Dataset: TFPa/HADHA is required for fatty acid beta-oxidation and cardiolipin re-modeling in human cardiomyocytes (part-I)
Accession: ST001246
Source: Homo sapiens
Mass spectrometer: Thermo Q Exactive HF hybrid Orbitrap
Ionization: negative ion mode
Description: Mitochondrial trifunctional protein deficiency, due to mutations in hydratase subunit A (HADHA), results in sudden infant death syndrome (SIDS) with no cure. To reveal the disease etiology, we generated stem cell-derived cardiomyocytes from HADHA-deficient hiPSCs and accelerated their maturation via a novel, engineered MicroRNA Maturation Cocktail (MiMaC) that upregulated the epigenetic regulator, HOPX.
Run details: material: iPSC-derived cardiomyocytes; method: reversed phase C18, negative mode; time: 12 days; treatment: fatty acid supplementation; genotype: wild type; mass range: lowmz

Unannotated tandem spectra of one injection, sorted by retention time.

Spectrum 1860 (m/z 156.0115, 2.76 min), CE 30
**major (>40%)** 92.049, 156.012
**minor (<10%)** 129.045

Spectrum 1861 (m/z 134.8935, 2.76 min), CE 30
**major (>40%)** 134.894
**minor (<10%)** 86.326, 122.197

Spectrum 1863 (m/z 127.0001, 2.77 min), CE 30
**major (>40%)** 74.240, 78.634, 94.316, 99.959

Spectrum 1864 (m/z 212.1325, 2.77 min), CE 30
**major (>40%)** 146.096, 148.112
**moderate (10-40%)** 92.049, 136.043, 141.000, 156.011
**minor (<10%)** 134.027

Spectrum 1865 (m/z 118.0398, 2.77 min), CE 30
**major (>40%)** 91.029, 118.040
**moderate (10-40%)** 100.925

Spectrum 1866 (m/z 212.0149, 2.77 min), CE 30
**major (>40%)** 146.096, 148.112
**moderate (10-40%)** 92.049, 136.043, 141.000, 156.012
**minor (<10%)** 212.012

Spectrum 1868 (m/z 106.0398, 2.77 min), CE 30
**major (>40%)** 106.040
**minor (<10%)** 87.517, 102.529

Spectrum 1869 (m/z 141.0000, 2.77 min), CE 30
**major (>40%)** 84.717

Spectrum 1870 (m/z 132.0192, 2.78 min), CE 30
**major (>40%)** 77.013, 91.029
**moderate (10-40%)** 132.019

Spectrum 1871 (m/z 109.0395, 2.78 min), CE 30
**major (>40%)** 109.040
**moderate (10-40%)** 80.876, 81.044, 82.029

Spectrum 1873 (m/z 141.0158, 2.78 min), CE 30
**major (>40%)** 72.072, 88.973, 96.000, 114.009, 131.867, 141.019

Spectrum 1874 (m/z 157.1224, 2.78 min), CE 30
**major (>40%)** 113.925, 157.123
**moderate (10-40%)** 98.938
**minor (<10%)** 116.024, 130.040

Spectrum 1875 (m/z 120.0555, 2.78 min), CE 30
**major (>40%)** 120.056
**minor (<10%)** 78.700, 88.465, 98.789

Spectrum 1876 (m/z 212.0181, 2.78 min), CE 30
**major (>40%)** 146.097, 148.112
**moderate (10-40%)** 92.049, 136.043, 141.001, 156.011

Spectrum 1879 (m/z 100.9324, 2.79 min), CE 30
**major (>40%)** 99.925, 100.932

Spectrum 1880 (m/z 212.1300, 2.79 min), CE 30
**major (>40%)** 146.097, 148.112
**moderate (10-40%)** 92.049, 136.043, 141.000, 156.012

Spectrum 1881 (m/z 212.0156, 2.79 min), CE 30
**major (>40%)** 146.097, 148.112
**moderate (10-40%)** 92.049, 136.042, 141.001, 156.011
**minor (<10%)** 212.012

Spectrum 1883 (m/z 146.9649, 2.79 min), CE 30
**major (>40%)** 70.013, 88.075, 88.927, 89.077, 94.879, 100.102, 109.987, 111.026, 112.024, 116.929, 119.091, 119.973, 128.824, 132.138, 134.941, 136.146

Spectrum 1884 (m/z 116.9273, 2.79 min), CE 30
**major (>40%)** 116.927
**moderate (10-40%)** 99.925
**minor (<10%)** 90.009, 112.972

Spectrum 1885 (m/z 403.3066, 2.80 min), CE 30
**major (>40%)** 98.996, 116.971, 356.981, 367.246, 403.312

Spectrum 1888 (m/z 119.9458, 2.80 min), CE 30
**major (>40%)** 70.757, 96.909, 105.494

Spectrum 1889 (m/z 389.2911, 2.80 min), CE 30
**major (>40%)** 71.893, 90.977, 127.046, 136.989

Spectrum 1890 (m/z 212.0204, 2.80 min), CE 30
**major (>40%)** 146.096, 148.112
**moderate (10-40%)** 92.049, 136.043, 141.000, 156.011

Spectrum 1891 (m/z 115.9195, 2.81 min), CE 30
**major (>40%)** 89.013, 115.920
**moderate (10-40%)** 75.910, 99.925

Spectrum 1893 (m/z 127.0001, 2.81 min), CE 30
**major (>40%)** 78.791, 81.367, 121.429

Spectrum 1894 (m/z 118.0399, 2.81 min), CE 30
**major (>40%)** 91.029, 118.040
**moderate (10-40%)** 100.925
**minor (<10%)** 105.952

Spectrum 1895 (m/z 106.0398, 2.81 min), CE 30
**major (>40%)** 106.040
**minor (<10%)** 78.803, 84.349, 102.192

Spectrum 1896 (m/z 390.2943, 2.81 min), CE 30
**major (>40%)** 77.112, 119.946, 171.916, 364.958

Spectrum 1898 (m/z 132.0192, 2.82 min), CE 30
**major (>40%)** 77.013, 91.029
**moderate (10-40%)** 132.020

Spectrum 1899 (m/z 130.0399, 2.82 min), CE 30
**major (>40%)** 89.013, 130.040
**moderate (10-40%)** 75.422

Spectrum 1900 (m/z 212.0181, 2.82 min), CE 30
**major (>40%)** 146.096, 148.112
**moderate (10-40%)** 92.049, 136.043, 141.001, 156.012
**minor (<10%)** 212.016

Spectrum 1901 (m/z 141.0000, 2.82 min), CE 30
**major (>40%)** 80.662, 91.620, 110.915, 114.464

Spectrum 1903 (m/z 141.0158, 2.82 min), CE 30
**major (>40%)** 75.015, 114.010, 141.019

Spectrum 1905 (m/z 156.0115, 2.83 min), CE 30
**major (>40%)** 92.049, 156.011
**minor (<10%)** 78.972, 101.013, 129.044

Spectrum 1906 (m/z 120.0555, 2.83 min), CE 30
**major (>40%)** 120.056
**moderate (10-40%)** 120.019
**minor (<10%)** 118.888

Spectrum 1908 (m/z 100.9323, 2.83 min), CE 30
**major (>40%)** 100.932
**minor (<10%)** 83.366

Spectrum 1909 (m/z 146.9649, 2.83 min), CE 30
**major (>40%)** 93.537, 120.257

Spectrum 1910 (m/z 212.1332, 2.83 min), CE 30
**major (>40%)** 146.096, 148.112
**moderate (10-40%)** 92.049, 136.043, 141.000, 156.011
**minor (<10%)** 134.027

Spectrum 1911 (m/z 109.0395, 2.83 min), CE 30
**major (>40%)** 109.039
**moderate (10-40%)** 79.208, 82.029

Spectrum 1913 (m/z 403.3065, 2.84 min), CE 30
**major (>40%)** 73.721, 108.717, 114.887, 144.204, 199.811, 219.390

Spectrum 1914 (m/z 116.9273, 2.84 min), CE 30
**major (>40%)** 116.927
**moderate (10-40%)** 99.925
**minor (<10%)** 75.991, 90.008

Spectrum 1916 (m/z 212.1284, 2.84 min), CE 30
**major (>40%)** 146.096, 148.112
**moderate (10-40%)** 92.049, 136.043, 141.000, 156.011
**minor (<10%)** 134.027

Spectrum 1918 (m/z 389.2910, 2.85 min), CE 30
**major (>40%)** 218.747
**moderate (10-40%)** 70.209, 73.195, 87.587, 167.441, 168.352, 217.454, 314.727

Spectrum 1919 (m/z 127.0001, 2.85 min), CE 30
**major (>40%)** 87.925, 88.168, 102.274, 123.223

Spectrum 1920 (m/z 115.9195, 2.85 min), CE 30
**major (>40%)** 89.013, 115.919
**moderate (10-40%)** 99.102, 99.924

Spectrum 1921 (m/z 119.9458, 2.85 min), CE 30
**major (>40%)** 96.059, 110.139

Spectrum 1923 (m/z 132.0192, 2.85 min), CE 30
**major (>40%)** 77.013, 91.029
**moderate (10-40%)** 87.891, 89.887, 105.044

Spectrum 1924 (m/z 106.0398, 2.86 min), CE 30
**major (>40%)** 106.040
**minor (<10%)** 78.943, 82.984, 83.092, 85.011, 85.064, 86.115, 90.009, 91.054, 95.935, 97.037

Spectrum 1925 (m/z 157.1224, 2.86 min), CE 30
**major (>40%)** 113.925, 157.122
**moderate (10-40%)** 98.938
**minor (<10%)** 130.040

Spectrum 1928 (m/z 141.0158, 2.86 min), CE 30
**major (>40%)** 141.019
**moderate (10-40%)** 88.209, 96.985

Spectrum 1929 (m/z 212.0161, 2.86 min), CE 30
**major (>40%)** 146.097, 148.112
**moderate (10-40%)** 92.049, 136.043, 141.000, 156.011
**minor (<10%)** 134.027
